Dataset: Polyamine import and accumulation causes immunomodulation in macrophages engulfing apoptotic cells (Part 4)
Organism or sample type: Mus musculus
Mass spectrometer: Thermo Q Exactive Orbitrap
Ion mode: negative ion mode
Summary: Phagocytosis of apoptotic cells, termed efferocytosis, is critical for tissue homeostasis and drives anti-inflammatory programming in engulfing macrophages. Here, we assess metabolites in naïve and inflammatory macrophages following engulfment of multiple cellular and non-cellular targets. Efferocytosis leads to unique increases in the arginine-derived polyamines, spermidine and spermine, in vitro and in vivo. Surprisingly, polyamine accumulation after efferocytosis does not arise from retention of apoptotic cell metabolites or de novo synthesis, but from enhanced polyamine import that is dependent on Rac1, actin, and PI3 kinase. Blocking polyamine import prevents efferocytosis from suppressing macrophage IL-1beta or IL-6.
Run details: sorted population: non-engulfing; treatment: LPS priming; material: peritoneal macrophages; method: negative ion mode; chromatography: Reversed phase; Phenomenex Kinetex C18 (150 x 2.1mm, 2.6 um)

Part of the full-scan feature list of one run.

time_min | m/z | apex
3.28 | 148.025 | 1.4e4
3.28 | 185.065 | 1.2e4
3.28 | 174.049 | 1.2e4
3.28 | 82.003 | 1.1e4
3.28 | 158.059 | 1.1e4
3.28 | 94.924 | 1.6e4
3.28 | 155.045 | 1.2e4
3.28 | 235.073 | 1.2e4
3.28 | 132.032 | 1.2e4
3.29 | 125.017 | 1.8e4
3.29 | 133.022 | 1.7e4
3.29 | 159.041 | 1.7e4
3.30 | 276.100 | 1.3e4
3.30 | 534.408 | 1.3e4
3.30 | 160.038 | 1.0e4
3.30 | 93.021 | 1.3e4
3.30 | 91.002 | 1.3e4
3.30 | 122.030 | 1.3e4
3.31 | 193.036 | 1.4e4
3.31 | 148.038 | 1.1e4
3.32 | 190.036 | 1.6e4
3.32 | 68.994 | 1.6e4
3.32 | 140.001 | 1.4e4
3.32 | 71.012 | 1.3e4
3.33 | 146.022 | 2.0e4
3.33 | 217.072 | 1.5e4
3.33 | 146.010 | 1.4e4
3.34 | 116.923 | 3.0e4
3.34 | 116.932 | 2.3e4
3.34 | 256.095 | 1.7e4
3.34 | 190.061 | 1.5e4
3.34 | 205.965 | 1.5e4
3.34 | 219.088 | 1.2e4
3.35 | 276.100 | 1.4e4
3.35 | 249.089 | 1.4e4
3.35 | 106.051 | 1.5e4
3.35 | 131.060 | 1.3e4
3.36 | 110.998 | 1.5e4
3.36 | 187.098 | 1.5e4
3.36 | 109.050 | 1.2e4
3.36 | 167.056 | 1.2e4
3.36 | 97.027 | 1.2e4
3.36 | 140.938 | 9.5e3
3.38 | 124.058 | 1.3e4
3.38 | 266.116 | 4.3e4
3.38 | 110.011 | 1.0e4
3.39 | 116.001 | 1.4e4
3.40 | 293.126 | 1.9e4
3.40 | 108.040 | 1.4e4
3.40 | 116.923 | 3.6e4
3.40 | 167.035 | 2.3e4
3.40 | 231.099 | 2.1e4
3.40 | 174.886 | 1.2e4
3.41 | 185.046 | 4.7e4
3.41 | 153.040 | 2.1e4
3.41 | 118.014 | 2.1e4
3.41 | 147.006 | 1.9e4
3.41 | 124.003 | 1.6e4
3.41 | 91.002 | 1.6e4
3.41 | 122.023 | 1.5e4
3.41 | 159.041 | 1.5e4
3.41 | 145.058 | 1.5e4
3.41 | 71.012 | 1.3e4
3.41 | 155.045 | 1.1e4
3.42 | 154.024 | 2.7e4
3.42 | 116.932 | 2.4e4
3.42 | 159.999 | 1.8e4
3.42 | 267.111 | 1.5e4
3.42 | 217.072 | 1.3e4
3.43 | 182.949 | 1.3e4
3.43 | 158.910 | 1.1e5
3.43 | 116.923 | 3.4e4
3.43 | 265.147 | 1.7e4
3.43 | 115.005 | 1.5e4
3.43 | 192.040 | 1.5e4
3.45 | 103.016 | 6.6e4
3.45 | 197.046 | 1.3e4
3.45 | 80.024 | 1.5e5
3.45 | 102.008 | 9.6e4
3.45 | 319.240 | 5.3e4
3.45 | 156.055 | 5.3e4
3.45 | 161.009 | 3.9e4
3.45 | 132.006 | 2.9e4
3.45 | 214.109 | 1.8e4
3.45 | 154.040 | 1.6e4
3.45 | 182.056 | 1.5e4
3.45 | 120.027 | 1.5e4
3.46 | 567.535 | 1.7e5
3.46 | 613.559 | 1.3e5
3.46 | 131.008 | 2.2e4
3.46 | 122.023 | 1.9e4
3.46 | 321.238 | 1.8e4
3.47 | 329.269 | 1.6e5
3.47 | 379.252 | 7.5e4
3.47 | 214.073 | 6.0e4
3.47 | 76.986 | 4.7e4
3.47 | 314.246 | 3.0e4
3.47 | 251.104 | 2.5e4
3.47 | 85.998 | 2.2e4
3.47 | 131.024 | 2.2e4
3.47 | 70.816 | 1.8e4
3.47 | 195.067 | 1.4e4
3.47 | 241.120 | 1.4e4
3.47 | 257.115 | 1.4e4
3.47 | 155.045 | 1.4e4
3.47 | 87.044 | 1.3e4
3.48 | 118.023 | 2.2e4
3.48 | 270.111 | 1.2e4
3.49 | 106.028 | 2.2e4
3.49 | 160.025 | 1.7e4
3.50 | 67.012 | 1.2e4
3.51 | 176.093 | 3.3e4
3.51 | 142.025 | 2.5e4
3.51 | 71.012 | 1.5e4
3.51 | 176.082 | 1.5e4
3.51 | 140.001 | 1.4e4
3.51 | 212.057 | 2.8e4
3.51 | 181.051 | 2.4e4
3.51 | 192.052 | 1.7e4
3.51 | 124.039 | 1.5e4
3.51 | 135.062 | 1.5e4
3.51 | 208.062 | 1.3e4
3.52 | 187.061 | 7.7e4
3.52 | 162.030 | 6.6e4
3.52 | 136.998 | 4.0e4
3.52 | 217.072 | 1.5e4
3.53 | 171.030 | 5.1e4
3.53 | 147.019 | 2.2e4
3.53 | 115.075 | 1.7e4
3.53 | 185.065 | 1.6e4
3.53 | 124.058 | 1.5e4
3.53 | 178.025 | 1.9e4
3.53 | 254.079 | 1.6e4
3.54 | 108.027 | 2.6e4
3.54 | 168.999 | 2.1e4
3.54 | 147.006 | 1.5e4
3.54 | 96.027 | 1.4e4
3.54 | 114.008 | 4.9e4
3.54 | 144.043 | 4.5e4
3.54 | 132.032 | 1.7e4
3.54 | 249.089 | 1.6e4
3.54 | 160.038 | 1.6e4
3.54 | 257.115 | 1.5e4
3.54 | 174.886 | 1.4e4
3.54 | 222.078 | 1.4e4
3.55 | 238.084 | 4.6e4
3.55 | 117.008 | 3.4e4
3.55 | 187.081 | 3.1e4
3.55 | 199.062 | 2.6e4
3.55 | 92.927 | 2.2e4
3.55 | 94.924 | 1.6e4
3.55 | 185.070 | 1.3e4
3.56 | 211.073 | 8.4e4
3.56 | 132.030 | 4.0e4
3.56 | 109.022 | 3.5e4
3.56 | 215.068 | 3.4e4
3.56 | 151.014 | 3.2e4
3.56 | 92.013 | 2.7e4
3.56 | 226.073 | 2.1e4
3.56 | 147.038 | 1.8e4
3.56 | 148.025 | 1.8e4
3.56 | 129.019 | 2.1e4
3.57 | 119.047 | 1.0e5
3.57 | 96.031 | 5.9e4
3.57 | 173.065 | 4.3e4
3.58 | 114.008 | 6.0e4
3.58 | 183.030 | 2.8e4
3.58 | 166.025 | 2.6e4
3.58 | 173.009 | 2.3e4
3.58 | 125.899 | 1.8e4
3.58 | 160.033 | 1.7e4
3.58 | 519.390 | 1.4e4
3.58 | 180.030 | 1.4e4
3.58 | 123.019 | 1.8e5
3.58 | 138.029 | 1.7e5
3.58 | 184.062 | 1.5e5
3.58 | 175.061 | 1.5e5
3.58 | 133.998 | 1.4e5
3.58 | 123.030 | 1.4e5
3.58 | 173.046 | 1.4e5
3.58 | 146.046 | 1.3e5
3.58 | 136.014 | 1.3e5
3.58 | 225.089 | 1.3e5
3.58 | 150.030 | 1.3e5
3.58 | 89.013 | 1.3e5
3.58 | 145.014 | 1.2e5
3.58 | 107.011 | 1.2e5
3.58 | 160.910 | 1.0e5
3.58 | 99.990 | 9.4e4
3.58 | 121.014 | 8.4e4
3.58 | 124.998 | 8.0e4
3.58 | 163.025 | 7.7e4
3.58 | 148.014 | 7.0e4
3.58 | 158.035 | 6.9e4
3.58 | 169.051 | 6.6e4
3.58 | 100.014 | 6.5e4
3.58 | 176.057 | 6.5e4
3.58 | 174.041 | 5.8e4
3.58 | 177.041 | 5.5e4
3.58 | 165.041 | 5.4e4
3.58 | 156.030 | 5.0e4
3.58 | 197.057 | 5.0e4
3.58 | 137.993 | 4.8e4
3.58 | 180.040 | 4.7e4
3.58 | 162.041 | 4.2e4
3.58 | 105.008 | 4.0e4
3.58 | 149.009 | 3.7e4
3.58 | 77.013 | 3.6e4
3.58 | 264.100 | 3.6e4
3.58 | 129.032 | 3.3e4
3.58 | 137.009 | 2.4e4
3.58 | 253.084 | 2.3e4
3.58 | 133.027 | 2.2e4
3.58 | 125.993 | 2.2e4
3.58 | 183.041 | 2.1e4
3.58 | 216.052 | 2.1e4
3.58 | 137.022 | 2.0e4
3.58 | 224.068 | 2.0e4
3.58 | 129.044 | 1.9e4
3.58 | 256.095 | 1.8e4
3.58 | 179.020 | 1.8e4
3.58 | 267.111 | 1.5e4
3.59 | 143.035 | 1.6e5
3.59 | 196.062 | 7.3e4
3.59 | 226.084 | 4.9e4
3.59 | 109.014 | 3.3e4
3.59 | 92.010 | 3.1e4
3.59 | 227.068 | 3.1e4
3.59 | 145.027 | 2.8e4
3.59 | 189.088 | 2.5e4
3.59 | 187.025 | 2.5e4
3.59 | 125.009 | 1.9e4
3.59 | 199.081 | 1.7e4
3.59 | 214.109 | 1.7e4
3.59 | 112.026 | 1.7e4
3.59 | 148.061 | 1.3e5
3.59 | 135.019 | 1.1e5
3.59 | 170.046 | 9.3e4
3.59 | 252.100 | 9.2e4
3.59 | 142.040 | 7.3e4
3.59 | 200.057 | 6.3e4
3.59 | 160.014 | 5.1e4
3.59 | 145.998 | 4.7e4
3.59 | 144.043 | 4.2e4
3.59 | 144.030 | 3.3e4
3.59 | 168.030 | 2.9e4
3.59 | 279.111 | 2.9e4
3.59 | 158.010 | 2.5e4
3.59 | 212.068 | 2.0e4
3.59 | 164.009 | 2.0e4
3.59 | 209.057 | 1.9e4
3.59 | 239.068 | 1.9e4
3.59 | 176.082 | 1.4e4
3.59 | 114.029 | 1.3e4
3.60 | 155.035 | 1.4e5
3.60 | 144.019 | 1.3e5
3.60 | 174.077 | 9.0e4
3.60 | 199.073 | 8.1e4
3.60 | 210.078 | 5.6e4
3.60 | 128.011 | 3.9e4
3.60 | 164.056 | 3.7e4
3.60 | 119.007 | 2.9e4
3.60 | 99.007 | 2.3e4
3.60 | 100.022 | 2.3e4
3.60 | 168.040 | 2.2e4
3.60 | 268.095 | 2.0e4
3.60 | 156.019 | 2.0e4
3.60 | 190.036 | 2.0e4
3.60 | 170.010 | 1.6e4
3.60 | 176.065 | 1.4e4
3.61 | 121.022 | 6.6e4
3.61 | 151.025 | 4.1e4
3.61 | 149.034 | 3.1e4
3.61 | 214.092 | 2.2e4
3.61 | 254.115 | 2.2e4
3.61 | 162.053 | 2.0e4
3.61 | 102.001 | 1.9e4
3.61 | 305.126 | 1.7e4
3.61 | 226.092 | 1.6e4
3.61 | 239.077 | 1.2e4
3.61 | 115.013 | 1.2e5
3.61 | 116.923 | 5.3e4
3.61 | 140.009 | 4.1e4
3.61 | 243.099 | 3.8e4
3.61 | 139.014 | 3.7e4
3.61 | 123.006 | 2.8e4
3.61 | 208.062 | 1.6e4
3.61 | 122.046 | 1.5e4
3.62 | 109.998 | 1.2e5
3.62 | 124.026 | 2.8e4
3.62 | 81.008 | 2.6e4
3.62 | 124.003 | 2.1e4
3.62 | 70.011 | 1.9e4
3.62 | 67.029 | 1.2e5
3.62 | 198.041 | 3.4e4
3.62 | 165.985 | 3.0e4
3.62 | 89.994 | 2.4e4
3.62 | 99.006 | 2.2e4
3.62 | 130.049 | 1.8e4
3.62 | 97.027 | 1.5e4
3.63 | 162.049 | 1.6e4
3.63 | 155.864 | 1.3e4
3.64 | 144.043 | 4.3e4
3.64 | 125.899 | 2.7e4
3.64 | 202.036 | 2.4e4
3.64 | 108.032 | 8.6e4
3.64 | 173.057 | 3.8e4
3.64 | 235.073 | 1.6e4
3.64 | 87.044 | 1.4e4
3.64 | 135.062 | 1.4e4
3.64 | 171.041 | 1.3e4
3.65 | 250.084 | 2.3e4
3.65 | 150.049 | 1.7e4
3.65 | 276.100 | 1.7e4
3.66 | 186.041 | 5.3e4
3.66 | 184.025 | 2.4e4
3.66 | 193.036 | 1.7e4
3.66 | 105.027 | 1.2e4
3.66 | 83.995 | 5.3e4
3.66 | 121.058 | 5.3e4
3.66 | 189.041 | 4.1e4
3.66 | 159.041 | 2.1e4
3.66 | 136.033 | 1.7e4
3.66 | 131.024 | 1.7e4
3.66 | 185.070 | 1.4e4
3.66 | 93.021 | 1.3e4
3.66 | 257.115 | 1.2e4
3.67 | 175.025 | 4.8e4
3.67 | 115.075 | 1.4e4
3.67 | 123.979 | 1.3e4
3.67 | 121.003 | 1.3e5
3.67 | 133.014 | 1.2e5
3.67 | 182.046 | 6.7e4
3.67 | 116.923 | 6.6e4
3.67 | 142.015 | 5.4e4
3.67 | 135.038 | 5.3e4
3.67 | 169.014 | 2.9e4
3.67 | 105.032 | 2.6e4
3.68 | 131.011 | 7.1e4
3.68 | 131.043 | 6.8e4
3.68 | 114.008 | 6.1e4
3.68 | 93.019 | 6.0e4
3.68 | 123.038 | 5.1e4
3.68 | 174.030 | 3.3e4
3.68 | 128.024 | 3.1e4
3.68 | 140.024 | 2.9e4
3.68 | 172.025 | 2.8e4
3.68 | 166.015 | 2.5e4
3.68 | 120.027 | 1.9e4
3.68 | 291.111 | 1.9e4
3.68 | 165.004 | 1.8e4
3.68 | 148.025 | 1.6e4
3.68 | 249.089 | 1.5e4
3.68 | 226.092 | 1.5e4
3.68 | 170.035 | 1.4e4
3.68 | 154.040 | 1.3e4
3.69 | 82.016 | 5.6e4
3.69 | 125.927 | 2.4e4
3.69 | 79.016 | 8.8e4
3.69 | 98.011 | 8.1e4
3.69 | 107.995 | 6.8e4
3.69 | 152.009 | 2.8e4
3.69 | 125.009 | 1.3e4
3.70 | 101.982 | 7.5e4
3.70 | 185.057 | 3.8e4
3.70 | 205.965 | 2.8e4
3.70 | 133.003 | 2.7e4
3.70 | 253.095 | 2.1e4
3.70 | 142.943 | 1.3e4
3.71 | 218.067 | 2.4e4
3.71 | 148.033 | 2.0e4
3.71 | 229.084 | 5.3e4
3.71 | 158.054 | 4.6e4
3.71 | 241.084 | 3.7e4
3.71 | 139.025 | 2.8e4
3.71 | 96.027 | 1.7e4
3.71 | 278.115 | 1.6e4
3.71 | 162.049 | 1.5e4
3.72 | 188.057 | 1.1e5
3.72 | 94.040 | 7.4e4
3.72 | 160.050 | 6.9e4
3.72 | 237.089 | 6.3e4
3.72 | 223.073 | 4.9e4
3.72 | 217.853 | 2.5e4
3.72 | 104.011 | 2.3e4
3.72 | 146.022 | 2.2e4
3.72 | 201.041 | 1.8e4
3.72 | 199.081 | 1.4e4
3.72 | 109.050 | 1.4e4
3.72 | 187.073 | 8.5e4
3.72 | 137.045 | 8.5e4
3.72 | 182.949 | 3.0e4
3.72 | 108.008 | 2.4e4
3.72 | 204.052 | 2.3e4
3.72 | 232.083 | 2.3e4
3.72 | 213.052 | 1.9e4
3.72 | 305.126 | 1.7e4
3.72 | 256.095 | 1.6e4
3.72 | 116.001 | 1.5e4
3.72 | 244.083 | 1.5e4
